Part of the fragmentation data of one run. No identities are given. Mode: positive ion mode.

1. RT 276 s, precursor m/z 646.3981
165.093 [41]
166.094 [17]
181.013 [21]
199.022 [171]
200.027 [19]
217.029 [20]
451.352 [21]
469.364 [999]
470.367 [480]
471.372 [124]
511.386 [19]
627.390 [29]
628.395 [25]
646.401 [112]

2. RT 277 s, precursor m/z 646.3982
165.093 [34]
166.092 [23]
181.012 [27]
187.068 [17]
199.022 [122]
200.024 [20]
217.034 [18]
451.358 [22]
468.356 [22]
469.364 [999]
470.367 [392]
471.368 [62]
627.391 [31]
646.401 [63]

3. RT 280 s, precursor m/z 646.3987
165.093 [39]
184.074 [65]
184.893 [37]
199.024 [179]
200.022 [40]
257.182 [34]
451.353 [39]
468.354 [45]
469.364 [999]
470.369 [380]
471.371 [55]
627.402 [31]
644.007 [36]
646.400 [45]

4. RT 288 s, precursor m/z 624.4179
165.092 [279]
166.094 [26]
269.939 [21]
351.961 [22]
393.972 [35]
413.976 [28]
415.974 [32]
455.984 [31]
475.993 [43]
477.989 [50]
540.005 [164]
541.005 [31]
558.017 [53]
622.028 [999]

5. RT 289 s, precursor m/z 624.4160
165.092 [204]
166.095 [37]
331.954 [24]
351.958 [20]
393.969 [32]
413.978 [29]
415.973 [35]
455.989 [38]
475.995 [42]
477.989 [69]
540.006 [145]
541.008 [24]
558.014 [60]
622.028 [999]

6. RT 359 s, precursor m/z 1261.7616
126.055 [98]
138.054 [88]
144.065 [89]
168.067 [83]
186.077 [429]
187.082 [57]
204.030 [32]
204.087 [936]
205.090 [107]
366.141 [999]
367.143 [186]
536.510 [30]
554.518 [74]
572.526 [59]

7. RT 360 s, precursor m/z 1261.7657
126.057 [75]
138.055 [65]
144.065 [100]
168.066 [62]
186.046 [43]
186.077 [392]
187.079 [65]
204.087 [729]
205.090 [99]
366.141 [999]
367.143 [167]
368.144 [38]
572.523 [77]
573.522 [39]

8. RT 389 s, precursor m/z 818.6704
184.074 [999]
185.073 [79]
204.142 [101]
264.272 [87]
282.277 [129]
283.274 [74]
299.133 [72]
300.291 [99]
620.596 [72]
636.635 [72]
638.611 [251]
639.610 [79]
656.616 [60]
657.618 [65]

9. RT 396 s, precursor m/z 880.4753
184.075 [91]
193.076 [91]
271.151 [98]
285.991 [101]
286.940 [145]
305.916 [91]
305.982 [999]
306.985 [132]
307.980 [122]
391.027 [93]
536.496 [129]
736.452 [104]
808.452 [96]
880.480 [259]

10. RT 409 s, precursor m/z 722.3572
120.091 [60]
184.075 [513]
184.890 [33]
185.081 [65]
231.208 [34]
254.117 [37]
266.118 [39]
311.313 [33]
339.311 [38]
389.010 [35]
422.178 [35]
583.398 [45]
587.278 [37]
722.357 [999]

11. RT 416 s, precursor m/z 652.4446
148.081 [107]
179.105 [62]
203.134 [64]
218.155 [999]
219.163 [165]
252.143 [64]
258.187 [68]
264.270 [194]
266.274 [68]
282.277 [62]
282.314 [86]
368.394 [64]
435.300 [619]
436.299 [262]

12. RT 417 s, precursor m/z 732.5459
105.114 [51]
184.074 [999]
185.075 [117]
186.077 [79]
205.152 [54]
272.264 [89]
282.278 [271]
291.308 [52]
300.292 [106]
496.333 [52]
506.502 [58]
554.518 [223]
555.515 [85]
572.527 [99]

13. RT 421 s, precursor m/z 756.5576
86.097 [23]
104.113 [14]
117.083 [11]
125.000 [32]
146.980 [22]
184.074 [999]
185.074 [27]
302.047 [13]
313.336 [11]
429.274 [16]
496.344 [15]
589.339 [10]
754.468 [12]
756.558 [527]

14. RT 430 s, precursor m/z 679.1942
142.940 [999]
160.954 [136]
164.927 [116]
258.228 [68]
264.273 [86]
264.848 [125]
266.845 [54]
280.874 [88]
450.443 [68]
551.334 [84]
552.327 [66]
607.342 [75]
617.598 [82]
677.497 [70]

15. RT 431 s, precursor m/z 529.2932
90.975 [135]
109.106 [103]
133.100 [77]
142.938 [999]
144.931 [53]
148.122 [73]
158.965 [45]
160.950 [90]
203.181 [64]
229.141 [64]
370.359 [64]
511.296 [60]
512.313 [71]

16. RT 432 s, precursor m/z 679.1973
109.104 [108]
142.939 [999]
143.940 [94]
160.950 [132]
161.137 [81]
162.955 [81]
164.918 [164]
166.921 [105]
193.190 [81]
264.846 [124]
282.863 [86]
419.470 [89]
436.425 [105]
512.297 [102]

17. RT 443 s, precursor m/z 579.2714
107.086 [80]
142.941 [187]
164.876 [46]
164.920 [999]
166.910 [61]
182.933 [46]
206.900 [112]
241.005 [96]
511.215 [77]
576.578 [82]

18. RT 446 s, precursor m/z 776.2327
167.054 [263]
223.065 [419]
224.066 [206]
281.050 [213]
285.009 [431]
299.063 [964]
355.071 [999]
356.069 [516]
357.064 [230]
359.029 [382]
361.035 [340]
371.097 [244]
429.090 [252]
430.087 [224]

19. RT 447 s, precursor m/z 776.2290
167.056 [157]
223.065 [276]
225.047 [195]
285.012 [181]
299.062 [498]
300.061 [206]
355.070 [999]
356.068 [346]
357.070 [202]
359.028 [475]
360.027 [162]
371.100 [228]
373.082 [243]
429.088 [264]

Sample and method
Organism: Mus musculus
Mass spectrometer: impact
Study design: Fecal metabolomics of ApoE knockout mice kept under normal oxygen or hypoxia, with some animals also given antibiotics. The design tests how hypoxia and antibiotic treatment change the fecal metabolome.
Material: feces
Genotype: ApoE knockout
Data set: ApoE-Knockout Mice Hypoxia Antibiotics
